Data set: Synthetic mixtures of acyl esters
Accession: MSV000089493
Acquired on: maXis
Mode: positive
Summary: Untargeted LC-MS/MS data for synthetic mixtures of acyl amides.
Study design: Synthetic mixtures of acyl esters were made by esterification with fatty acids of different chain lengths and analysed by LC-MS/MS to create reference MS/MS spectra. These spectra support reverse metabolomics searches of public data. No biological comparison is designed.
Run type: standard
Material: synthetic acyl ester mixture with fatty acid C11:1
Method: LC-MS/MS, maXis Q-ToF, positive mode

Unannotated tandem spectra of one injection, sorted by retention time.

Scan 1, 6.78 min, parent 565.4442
strong (>30%): 565.4440
medium (5-30%): 562.3963 563.4265
weak (<5%): 147.1143 164.0775 165.0536 179.0676 197.0771 209.0774 211.0973 249.1440 251.1220 255.1217 263.1291 379.1673 381.2985 507.3958 521.3805 525.3909 562.4474 563.3003 563.3434

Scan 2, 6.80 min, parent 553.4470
strong (>30%): 550.6286 551.6342
medium (5-30%): 167.1404 181.0838 193.0820 195.1716 209.0819 237.1071 245.2258 251.1253 255.1219 263.2383 322.3116 358.3134 550.4506 551.3392 551.4548
weak (<5%): 153.1262 253.1398 263.1256 277.1664 295.1489 298.3501 367.1716 425.2166 553.4424

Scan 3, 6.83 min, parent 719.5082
strong (>30%): 535.3572 719.5054
medium (5-30%): 195.0953 237.1080 279.1191 281.0979 283.1142 337.2497 345.2392 397.3080 411.3279 536.3735 537.3703 539.3568 649.4769 717.5677
weak (<5%): 193.0826 245.1502 253.1017 279.1583 281.1372 285.1329 307.1500 377.2956 398.3297 461.3562 716.5267 717.5175

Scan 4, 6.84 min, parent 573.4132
strong (>30%): 223.1285 573.4106
medium (5-30%): 178.0944 181.0802 207.1379 209.0801 211.0955 224.1326 311.1565 321.2050 347.1921 348.1946 373.2749 374.2756 386.3446 389.2714 391.2841 571.3027 571.4365

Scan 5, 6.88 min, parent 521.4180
strong (>30%): 336.3270 521.4184
medium (5-30%): 328.3253 337.3331 338.3387 518.3728
weak (<5%): 147.1155 156.1400 170.1536 177.0862 184.1684 224.2027 253.1025 295.1447 298.3513 310.3162 324.3271 325.3356 329.3229 338.3008 342.3383 405.1837 518.4506 519.2792 519.3295

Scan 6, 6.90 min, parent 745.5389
strong (>30%): 561.3914 745.5381
medium (5-30%): 377.2450 562.3952
weak (<5%): 355.2653 356.2676 357.2663 378.2489 563.3950 743.5493 743.5902

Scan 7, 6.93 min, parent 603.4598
strong (>30%): 419.3149 603.4594
medium (5-30%): 420.3185 489.3918 490.3947
weak (<5%): 153.0875 155.0692 195.0981 197.0766 207.1396 209.0765 211.1697 212.1714 251.1219 269.1376 305.2426 329.1552 335.1801 345.2349 421.3051 447.3499 461.3606 491.3976 600.4691 600.5310 601.3086 601.5056

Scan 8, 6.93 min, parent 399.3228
strong (>30%): 148.1196 207.0970 209.0799 357.2788

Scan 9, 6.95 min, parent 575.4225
strong (>30%): 575.4241
medium (5-30%): 321.2050
weak (<5%): 165.0560 165.0870 181.0816 195.0998 197.0772 197.1338 235.1304 239.1221 251.1261 257.1472 277.2117 279.1550 291.1599 295.2205 305.2491 322.2076 433.3296 434.3335 517.4170 533.3818 534.3848 539.3936 540.4088 573.2913 573.3978 573.4510

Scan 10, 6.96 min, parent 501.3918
strong (>30%): 501.3889
medium (5-30%): 317.2458
weak (<5%): 153.1292 177.0894 177.1605 181.0843 195.0956 207.1339 213.1898 237.1104 239.1267 296.3047 318.2488

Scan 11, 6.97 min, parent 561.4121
strong (>30%): 561.4116
medium (5-30%): 377.2644
weak (<5%): 181.0819 207.1014 207.1364 211.0922 221.1140 235.1277 239.1603 291.1558 311.1472 345.2746 346.2837 349.2345 350.2413 363.2514 378.2685 379.2619 391.2786 392.2849 405.2943 406.2924 501.3909 505.3008 558.5000 559.3824 559.4261 559.4988

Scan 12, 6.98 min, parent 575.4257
strong (>30%): 575.4260
medium (5-30%): 433.3307
weak (<5%): 147.1189 181.0813 183.0642 195.0978 197.0763 207.1306 211.1684 221.1148 239.1230 253.1421 255.1161 267.1897 281.0989 293.1378 321.2373 330.1614 333.2797 365.1995 434.3294 461.3601 485.3807 521.4268 535.4025 572.4569 573.3693 573.4561

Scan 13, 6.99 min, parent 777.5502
strong (>30%): 593.4019 777.5479
medium (5-30%): 521.4138 594.3986 775.5356
weak (<5%): 195.0970 197.0773 237.1085 279.0853 281.1289 365.1626 382.1944 605.5099 775.6017

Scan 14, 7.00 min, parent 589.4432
strong (>30%): 237.1460 589.4420
medium (5-30%): 207.1354 238.1491 373.2712 377.2693 403.2818 405.2974 419.3123 587.4280
weak (<5%): 181.0818 374.2749 391.2803 404.2874 406.3024 420.3167 586.4562

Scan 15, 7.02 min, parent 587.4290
strong (>30%): 237.1449
medium (5-30%): 165.0948 183.0618 209.0780 223.0941 238.1465 321.2051 373.2733 405.2957 419.3167 585.4854 587.4287

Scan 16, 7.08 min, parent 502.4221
strong (>30%): 181.0808 502.4286
medium (5-30%): 151.0743 179.1038 237.1055 251.1238 253.1068 329.2485 343.2599 351.1711

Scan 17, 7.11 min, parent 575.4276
strong (>30%): 575.4265
medium (5-30%): 377.2651 391.2822 392.2861
weak (<5%): 211.1680 321.2026 349.2366 350.2338 363.2522 364.2534 378.2675 393.2909 533.3823 573.4788

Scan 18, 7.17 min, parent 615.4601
strong (>30%): 263.1624 431.3141 615.4590
medium (5-30%): 147.1160 165.1269 264.1655 429.2947 432.3168 613.4449
weak (<5%): 149.1323 163.0718 177.0880 181.0819 183.1368 201.1433 207.1350 221.1178 229.1181 265.1719 345.2404 373.2700 374.2819 389.2686 409.3287 410.3362 430.3035 433.3161 573.4130

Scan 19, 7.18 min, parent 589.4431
strong (>30%): 589.4411
medium (5-30%): 433.3300
weak (<5%): 149.1292 163.1514 165.1284 181.0854 207.1367 207.1727 221.0412 223.0947 251.1232 267.1599 267.1948 277.1027 279.1909 306.2534 321.2021 321.2466 323.2568 329.1545 374.2737 409.3399 434.3308 530.4262 587.2675 587.3085 587.5010

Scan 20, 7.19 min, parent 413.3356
strong (>30%): 195.0953 265.1041 281.1349 325.1644

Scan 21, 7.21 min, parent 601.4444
strong (>30%): 251.1611
medium (5-30%): 207.1347 252.1647 373.2719 391.2810 405.2988 417.2960 419.3134 601.4443
weak (<5%): 349.2367 374.2749 392.2832 418.3029 420.3170

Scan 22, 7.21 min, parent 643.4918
strong (>30%): 459.3438 487.3771 643.4903
medium (5-30%): 461.3250 488.3816
weak (<5%): 179.1055 181.1571 195.1012 195.1715 197.0752 197.1158 207.0977 207.1364 209.0740 239.0845 255.1185 299.1169 303.2296 329.1544 355.2636 445.3304 455.3061 459.2933 460.3486 501.3835 640.4933 641.3613 641.5806

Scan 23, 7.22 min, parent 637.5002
strong (>30%): 635.4827 637.5004
medium (5-30%): 181.0797 195.1765 207.0919 211.0954 212.1985 223.0918 235.1280 295.1530 307.1166 309.1256 433.3205 451.3396 599.4680 600.4700 603.4727 634.4568
weak (<5%): 149.1300 169.1212 181.1602 293.2117

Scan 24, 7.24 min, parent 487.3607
strong (>30%): 487.3601
medium (5-30%): 445.3870 446.3907
weak (<5%): 179.0675 303.2901 444.3847 485.3186 485.3494 485.3932

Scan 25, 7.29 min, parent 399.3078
strong (>30%): 399.3093
medium (5-30%): 199.1478 215.1763 397.2976
weak (<5%): 148.1192 247.1769 355.2624

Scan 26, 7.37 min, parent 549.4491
strong (>30%): 549.4493
medium (5-30%): 352.3555
weak (<5%): 247.1289 328.3232 546.4127 547.3710

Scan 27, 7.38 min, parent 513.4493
strong (>30%): 287.2559 329.3025 510.3120
medium (5-30%): 191.1608 248.1649 268.2637 286.2565 288.2591 328.3047 330.3065 398.1783 511.3129 513.4514
weak (<5%): 154.0514 161.1328 164.1505 179.0698 197.0794 209.1764 249.1643 264.2395 267.1208 269.2633 280.1656 289.2654 325.1599 331.3041 399.2014

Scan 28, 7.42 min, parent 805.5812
strong (>30%): 805.5752
medium (5-30%): 621.4344 622.4322 803.5659
weak (<5%): 195.1003 209.0814 237.1117 251.1223 329.1654 619.4296 803.6528

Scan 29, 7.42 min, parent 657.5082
strong (>30%): 473.3609 487.3766 657.5074
medium (5-30%): 474.3639 488.3797
weak (<5%): 179.0661 193.0917 195.1029 197.0811 207.1337 209.0802 211.0954 221.1096 223.0960 239.0884 295.1165 303.2298 304.2303 329.1541 455.3106 459.3461 471.3414 475.3609 489.3904 501.3850 599.5398 654.5168 655.5299

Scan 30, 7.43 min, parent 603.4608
strong (>30%): 603.4586
medium (5-30%): 281.1710 433.3274
weak (<5%): 155.0680 181.0833 223.0923 235.1314 237.1150 279.1598 321.2013 345.1598 417.2816 434.3323 541.4239 600.5364 601.3955 601.4550

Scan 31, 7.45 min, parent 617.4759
strong (>30%): 617.4764
medium (5-30%): 363.2501 405.2967 419.3134 433.3276
weak (<5%): 183.0609 197.0772 207.1355 321.2410 329.1613 331.2226 333.2809 349.2353 350.2376 364.2560 406.3005 420.3173 434.3330 461.3589 540.0042 549.4507 558.0114 615.4586 615.4921

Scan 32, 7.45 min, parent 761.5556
strong (>30%): 577.4080 761.5540
medium (5-30%): 578.4093
weak (<5%): 579.4146

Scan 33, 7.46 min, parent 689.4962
strong (>30%): 689.4979
medium (5-30%): 329.1577 391.2763 435.2661 505.3475 519.3626 657.5056 687.1421 687.4662 687.5431
weak (<5%): 181.0839 195.0987 223.0920 237.1128 239.0904 307.1864 309.1287 321.1970 349.2306 353.1524 397.2064 471.3445 499.2178 506.3492 545.4594 546.4528 687.3767 687.6455

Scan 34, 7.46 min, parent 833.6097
strong (>30%): 833.6116
weak (<5%): 179.0670 236.0918 267.1198 295.1496 297.1582 307.1539 319.2376 830.4906 830.7114 831.6338 831.7285

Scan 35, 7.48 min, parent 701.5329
strong (>30%): 251.1266 265.1418 575.4295 576.4355 589.4479 698.5658 698.6216 699.5387 699.5823 701.5392
medium (5-30%): 181.0820 239.1227 329.1624 461.3610 519.3632 590.4501 699.4359

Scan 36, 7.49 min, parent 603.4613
strong (>30%): 151.1470 197.0826 237.1081 329.1555 471.3808 600.5315 601.4404 601.4830 603.4566
medium (5-30%): 195.0958 275.1601

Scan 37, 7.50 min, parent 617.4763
strong (>30%): 617.4764
medium (5-30%): 412.3317 433.3290 475.3773
weak (<5%): 197.0763 206.1507 221.1162 229.1542 237.1111 329.1573 331.9466 333.2805 434.3296 447.3442 455.9707 461.3586 462.3677 476.0007 476.3796 477.9816 540.0068 558.0189 575.4301 615.4460 615.4874

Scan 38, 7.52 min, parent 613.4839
strong (>30%): 310.3113 411.3284 447.3434
medium (5-30%): 149.1332 177.0839 195.1003 199.1459 206.1490 209.0807 211.1465 215.1707 221.1174 227.1463 227.1836 253.1043 253.1429 295.1515 309.1649 311.3088 319.2403 337.2578 412.3333 611.4796 613.4813

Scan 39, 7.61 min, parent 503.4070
strong (>30%): 501.3753
medium (5-30%): 501.3014 503.4033
weak (<5%): 193.0835 195.1005 501.2609

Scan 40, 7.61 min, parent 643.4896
strong (>30%): 643.4910
medium (5-30%): 321.2041 349.2330 459.3443 460.3496 641.5287 641.5764
weak (<5%): 211.0929 237.1078 309.1276 322.2032 329.1516 341.1582 345.2712 461.3472 487.3687 601.4416 641.3237

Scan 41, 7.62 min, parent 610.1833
strong (>30%): 239.0941 285.0090 299.0608 355.0698 356.0705
medium (5-30%): 147.0646 149.0436 167.0551 221.0832 225.0428 240.0947 266.9991 281.0505 286.0090 287.0060 300.0610 301.0604 344.9771 357.0664 358.0674 400.9851 415.0357 418.9916 419.9930 420.9926
weak (<5%): 267.9967 326.9638 417.0322

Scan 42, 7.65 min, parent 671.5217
strong (>30%): 487.3758 671.5223
medium (5-30%): 488.3784
weak (<5%): 179.1041 181.0841 183.0591 197.0777 211.0924 255.1158 297.1329 303.2286 304.2315 369.1884 413.1927 455.3113 459.3497 473.3587 489.3777 501.3947 515.4013 668.5527 669.4099 669.4917 669.5793

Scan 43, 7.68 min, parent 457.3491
strong (>30%): 457.3490
weak (<5%): 164.0823 209.0770 223.0939 279.1161 455.2238

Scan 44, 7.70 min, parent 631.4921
strong (>30%): 631.4931
medium (5-30%): 363.2502 377.2713 447.3435 461.3587
weak (<5%): 197.0772 277.2031 323.1459 419.3082 629.3335

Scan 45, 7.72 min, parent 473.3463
strong (>30%): 473.3456
medium (5-30%): 471.3358
weak (<5%): 331.1863

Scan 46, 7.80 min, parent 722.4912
strong (>30%): 495.2658 551.3276 607.3905 608.3936 663.4513 685.4347
medium (5-30%): 439.2046 496.2695 552.3316 553.3350 664.4576 686.4415
weak (<5%): 440.2115 497.2715 537.4101 609.3967 665.4608 719.5609

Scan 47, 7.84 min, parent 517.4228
strong (>30%): 517.4224
medium (5-30%): 475.3764
weak (<5%): 197.0826 197.1271 223.0944 237.1064 251.1287 255.1214 349.2001 476.3790 514.4430 515.3036 515.3528 515.4118

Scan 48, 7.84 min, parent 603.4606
strong (>30%): 603.4600
medium (5-30%): 433.3270
weak (<5%): 181.0818 193.1262 207.1350 209.0781 211.1709 267.1902 307.1569 422.3993 434.3338 601.4450 601.5040

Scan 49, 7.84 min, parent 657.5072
strong (>30%): 473.3605 657.5068
medium (5-30%): 321.2021 363.2500 474.3633 487.3790 655.5325
weak (<5%): 181.0841 197.0820 237.1103 255.1204 279.1278 322.1984 329.1576 335.2232 339.1495 349.2356 456.3284 475.3664 488.3807 654.5400 655.4093

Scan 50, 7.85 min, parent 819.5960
strong (>30%): 819.5969
medium (5-30%): 197.0799 329.1605 369.1844 817.5648

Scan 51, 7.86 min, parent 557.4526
strong (>30%): 557.4538
medium (5-30%): 345.2750
weak (<5%): 165.0508 179.1092 181.0832 193.0852 195.1009 209.0788 221.0729 237.1153 239.0918 253.1432 255.1169 293.1660 295.1484 309.1728 346.2914 353.1941 359.2937 360.2923 373.3165 515.4025
